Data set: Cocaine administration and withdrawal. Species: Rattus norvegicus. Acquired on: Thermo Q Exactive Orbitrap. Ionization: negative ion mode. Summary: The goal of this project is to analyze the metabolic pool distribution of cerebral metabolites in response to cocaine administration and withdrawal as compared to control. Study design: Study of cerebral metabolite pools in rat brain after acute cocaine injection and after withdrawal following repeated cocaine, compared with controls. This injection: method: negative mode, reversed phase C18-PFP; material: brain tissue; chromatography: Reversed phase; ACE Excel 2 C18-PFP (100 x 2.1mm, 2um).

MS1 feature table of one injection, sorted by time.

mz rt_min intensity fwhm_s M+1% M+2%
677.9 0.65 2.0e4 4 - -
918.6 0.65 2.0e4 4 - -
420.8 0.65 2.0e4 2 - -
706.1 0.65 2.0e4 4 - -
219.1 0.65 2.0e4 5 - -
797.4 0.65 2.0e4 4 - -
706.7 0.65 1.9e4 4 - -
821.9 0.65 1.9e4 4 - -
917.6 0.65 1.9e4 2 - -
884.3 0.65 1.9e4 2 - -
892.3 0.65 1.9e4 4 - -
881.7 0.65 1.9e4 5 - -
654.8 0.65 1.9e4 3 - -
674.7 0.65 1.9e4 4 - -
922.1 0.65 1.8e4 4 - -
278.0 0.65 1.8e4 5 - -
274.1 0.65 1.8e4 4 - -
898.8 0.65 1.8e4 4 - -
850.7 0.65 1.7e4 5 - -
890.9 0.65 1.7e4 4 - -
792.9 0.65 1.7e4 2 - -
867.7 0.65 1.6e4 6 - -
655.8 0.65 1.5e4 5 - -
689.9 0.65 1.5e4 4 - -
490.8 0.65 1.5e4 5 - -
916.6 0.65 1.5e4 3 - -
212.0 0.65 1.5e4 4 - -
773.9 0.65 1.5e4 4 - -
641.9 0.65 1.4e4 4 - -
521.9 0.65 1.4e4 4 - -
548.8 0.65 1.3e4 4 - -
431.9 0.66 3.9e4 2 41 -
201.0 0.66 3.8e4 5 - -
251.0 0.66 3.8e4 5 - -
388.9 0.66 3.4e4 4 - -
317.3 0.66 3.4e4 2 - -
270.0 0.66 3.1e4 3 - -
285.0 0.66 3.0e4 2 - -
554.7 0.66 2.8e4 4 - -
505.9 0.66 2.8e4 4 - -
795.6 0.66 2.6e4 2 - -
153.1 0.66 2.5e4 4 - -
438.0 0.66 2.5e4 2 - -
618.9 0.66 2.4e4 4 - -
758.9 0.66 2.4e4 6 - -
504.8 0.66 2.4e4 2 - -
310.2 0.66 2.4e4 4 - -
859.0 0.66 2.4e4 3 78 -
907.7 0.66 2.4e4 4 - -
408.9 0.66 2.3e4 4 - -
820.1 0.66 2.3e4 4 - -
788.6 0.66 2.3e4 3 - -
958.7 0.66 2.2e4 4 81 -
970.6 0.66 2.2e4 4 - -
825.6 0.66 2.1e4 2 - -
421.8 0.66 2.1e4 2 - -
759.8 0.66 2.1e4 3 - -
944.9 0.66 2.0e4 4 - -
389.9 0.66 2.0e4 4 - -
886.3 0.66 2.0e4 4 - -
693.0 0.66 2.0e4 3 - -
491.8 0.66 2.0e4 4 - -
202.9 0.66 2.0e4 2 - -
999.5 0.66 1.9e4 3 - -
479.9 0.66 1.9e4 4 - -
501.0 0.66 1.9e4 2 - -
843.8 0.66 1.8e4 2 - -
863.8 0.66 1.8e4 3 - -
598.2 0.66 1.8e4 4 - -
494.0 0.66 1.8e4 4 - -
906.6 0.66 1.8e4 3 - -
666.6 0.66 1.8e4 4 - -
579.8 0.66 1.7e4 4 - -
755.6 0.66 1.6e4 5 - -
743.7 0.66 1.6e4 4 - -
988.6 0.66 1.6e4 2 - -
675.8 0.66 1.5e4 2 - -
601.9 0.66 1.5e4 3 - -
672.7 0.66 1.4e4 2 - -
301.0 0.66 1.3e4 3 - -
659.4 0.66 1.2e4 3 - -
225.1 0.66 1.2e4 6 - -
411.0 0.67 3.8e4 3 - -
222.1 0.67 3.7e4 4 - -
388.0 0.67 3.5e4 3 - -
144.2 0.67 3.4e4 4 - -
321.0 0.67 3.2e4 3 - -
123.1 0.67 3.1e4 3 - -
328.0 0.67 3.0e4 4 - -
934.0 0.67 2.8e4 2 - -
391.5 0.67 2.6e4 3 - -
815.7 0.67 2.5e4 2 - -
572.9 0.67 2.4e4 3 - -
828.8 0.67 2.3e4 3 - -
736.8 0.67 2.3e4 4 - -
739.7 0.67 2.3e4 2 - -
477.9 0.67 2.3e4 5 50 -
602.8 0.67 2.1e4 3 - -
614.7 0.67 2.1e4 2 - -
256.3 0.67 2.1e4 3 - -
975.0 0.67 2.0e4 4 - -
995.8 0.67 1.9e4 4 - -
85.0 0.67 1.9e4 2 - -
349.2 0.67 1.8e4 3 - -
385.9 0.67 1.8e4 4 - -
231.1 0.67 1.8e4 4 - -
639.0 0.67 1.8e4 4 - -
949.1 0.67 1.7e4 6 - -
525.9 0.67 1.7e4 4 - -
262.1 0.67 1.4e4 3 - -
593.8 0.67 1.4e4 5 - -
106.2 0.67 1.3e4 2 - -
854.9 0.67 1.2e4 4 - -
435.2 0.68 3.5e4 4 - -
331.1 0.68 3.5e4 4 - -
336.9 0.68 3.4e4 4 - -
149.1 0.68 3.4e4 3 - -
443.0 0.68 3.0e4 4 - -
130.0 0.68 2.9e4 2 - -
396.2 0.68 2.9e4 4 - -
228.1 0.68 2.6e4 3 - -
382.0 0.68 2.6e4 4 - -
364.1 0.68 2.5e4 4 - -
116.0 0.68 2.5e4 2 - -
157.0 0.68 2.4e4 2 - -
506.9 0.68 2.3e4 3 - -
818.7 0.68 1.8e4 3 - -
950.3 0.68 1.8e4 3 - -
462.0 0.68 1.8e4 6 - -
337.9 0.68 1.7e4 4 - -
702.9 0.68 1.4e4 2 - -
896.9 0.68 1.4e4 6 - -
223.2 0.68 1.3e4 2 - -
125.1 0.68 3.3e4 4 - -
355.0 0.68 2.3e4 6 - -
565.9 0.68 1.7e4 2 - -
232.2 0.68 1.5e4 2 - -
121.1 0.68 1.4e4 3 - -
629.0 0.68 1.4e4 1 - -
316.0 0.68 1.3e4 5 - -
133.0 0.68 1.3e4 1 - -
417.0 0.69 3.6e4 4 - -
395.0 0.69 3.6e4 4 - -
350.1 0.69 3.4e4 2 - -
103.1 0.69 3.3e4 4 - -
578.8 0.69 3.1e4 4 - -
768.7 0.69 2.8e4 4 - -
584.8 0.69 2.5e4 4 - -
552.9 0.69 1.8e4 1 - -
910.9 0.69 1.2e4 2 - -
211.1 0.69 1.2e4 1 - -
243.0 0.69 1.0e4 2 - -
363.0 0.70 3.8e4 2 - -
904.7 0.70 3.7e4 3 - -
888.8 0.70 3.5e4 3 53 19
714.1 0.70 3.1e4 5 - -
530.9 0.70 2.7e4 2 - -
676.1 0.70 2.5e4 2 - -
542.7 0.70 2.0e4 5 - -
730.9 0.70 1.8e4 2 - -
866.2 0.70 1.7e4 1 - -
693.6 0.70 1.6e4 4 - -
568.9 0.70 1.5e4 4 - -
543.9 0.70 1.2e4 2 - -
669.4 0.70 3.0e4 1 - -
866.9 0.70 3.0e4 6 - -
676.9 0.70 2.8e4 2 - -
704.9 0.70 2.0e4 3 - -
715.8 0.70 2.0e4 4 - -
689.0 0.70 1.9e4 2 - -
811.6 0.71 3.1e4 6 - -
321.9 0.71 2.8e4 6 - -
948.1 0.71 2.3e4 4 - -
176.0 0.71 1.2e4 4 - -
219.3 0.71 6.7e3 3 - -
281.0 0.72 3.7e4 4 - -
323.1 0.72 3.0e4 4 - -
985.9 0.72 1.9e4 2 - -
721.1 0.72 1.6e4 4 - -
97.0 0.72 1.4e4 5 - -
650.1 0.72 9.3e3 3 - -
110.0 0.72 8.1e3 2 - -
796.0 0.72 7.1e3 2 - -
247.1 0.72 5.8e3 2 - -
954.9 0.72 3.8e4 2 22 -
870.1 0.72 2.8e4 1 - -
598.6 0.72 2.4e4 2 53 -
940.9 0.72 2.4e4 2 67 30
207.9 0.72 1.6e4 4 - -
991.9 0.72 1.3e4 2 - -
688.6 0.72 9.2e3 2 - -
802.2 0.72 8.4e3 1 - -
626.0 0.72 6.6e3 3 - -
753.3 0.72 6.3e3 3 - -
456.0 0.72 6.2e3 3 - -
206.0 0.72 5.8e3 3 - -
806.3 0.72 5.8e3 2 - -
221.1 0.73 3.7e4 4 - -
889.1 0.73 2.7e4 3 - -
682.3 0.73 2.2e4 3 - -
